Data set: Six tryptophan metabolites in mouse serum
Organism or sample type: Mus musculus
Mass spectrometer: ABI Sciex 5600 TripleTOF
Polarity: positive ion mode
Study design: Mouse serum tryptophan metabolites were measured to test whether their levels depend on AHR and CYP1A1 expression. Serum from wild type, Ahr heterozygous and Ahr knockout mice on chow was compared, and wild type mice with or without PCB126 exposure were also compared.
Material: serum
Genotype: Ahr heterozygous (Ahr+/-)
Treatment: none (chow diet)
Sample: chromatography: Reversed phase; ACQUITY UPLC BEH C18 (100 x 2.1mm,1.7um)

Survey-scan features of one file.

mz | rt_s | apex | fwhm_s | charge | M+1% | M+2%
535.2698 | 565 | 1.2e3 | 16 | - | - | -
277.6254 | 565 | 1.0e3 | 16 | 2 | 31 | -
276.1026 | 565 | 9.9e2 | 28 | 1 | 30 | -
308.1245 | 565 | 8.7e2 | 16 | 1 | 33 | -
450.2667 | 565 | 8.2e2 | 16 | - | - | -
306.1256 | 565 | 7.9e2 | 23 | 2 | 52 | -
287.6114 | 565 | 7.8e2 | 31 | - | - | -
792.9152 | 565 | 7.4e2 | 10 | - | - | -
822.3827 | 565 | 6.8e2 | 10 | 2 | 129 | -
533.7482 | 565 | 6.8e2 | 10 | 2 | 81 | -
569.7147 | 565 | 6.7e2 | 10 | - | - | -
664.4448 | 565 | 5.8e2 | 18 | 1 | 48 | -
545.2604 | 565 | 5.7e2 | 23 | - | - | -
639.3537 | 565 | 5.6e2 | 18 | - | - | -
535.3096 | 565 | 5.2e2 | 13 | - | - | -
546.2589 | 565 | 4.8e2 | 26 | - | - | -
806.9176 | 565 | 4.7e2 | 18 | 2 | 142 | -
465.2647 | 565 | 4.4e2 | 13 | - | - | -
570.7135 | 565 | 4.4e2 | 13 | - | - | -
828.9011 | 565 | 4.3e2 | 13 | 2 | 160 | -
598.2122 | 565 | 3.9e2 | 26 | - | - | -
337.2501 | 565 | 3.9e2 | 26 | - | - | -
478.7549 | 565 | 3.7e2 | 26 | - | - | -
560.7621 | 565 | 3.6e2 | 10 | - | - | -
576.2338 | 565 | 3.4e2 | 18 | - | - | -
299.1378 | 565 | 3.3e2 | 18 | - | - | -
583.3391 | 565 | 3.1e2 | 16 | - | - | -
565.2343 | 565 | 2.9e2 | 26 | - | - | -
373.2679 | 565 | 2.2e2 | 26 | - | - | -
213.1476 | 565 | 1.9e2 | 52 | - | - | -
249.1829 | 565 | 1.6e2 | 28 | - | - | -
296.6162 | 567 | 1.6e3 | 16 | - | - | -
507.3133 | 567 | 1.3e3 | 18 | 1 | 40 | -
369.1884 | 567 | 1.3e3 | 10 | - | - | -
784.9312 | 567 | 1.2e3 | 13 | 2 | 77 | -
346.1960 | 567 | 1.1e3 | 16 | 2 | 30 | -
610.2317 | 567 | 1.0e3 | 13 | - | - | -
826.8553 | 567 | 9.7e2 | 13 | 2 | 74 | -
628.2435 | 567 | 9.4e2 | 16 | - | - | -
773.9425 | 567 | 8.7e2 | 10 | 2 | 47 | -
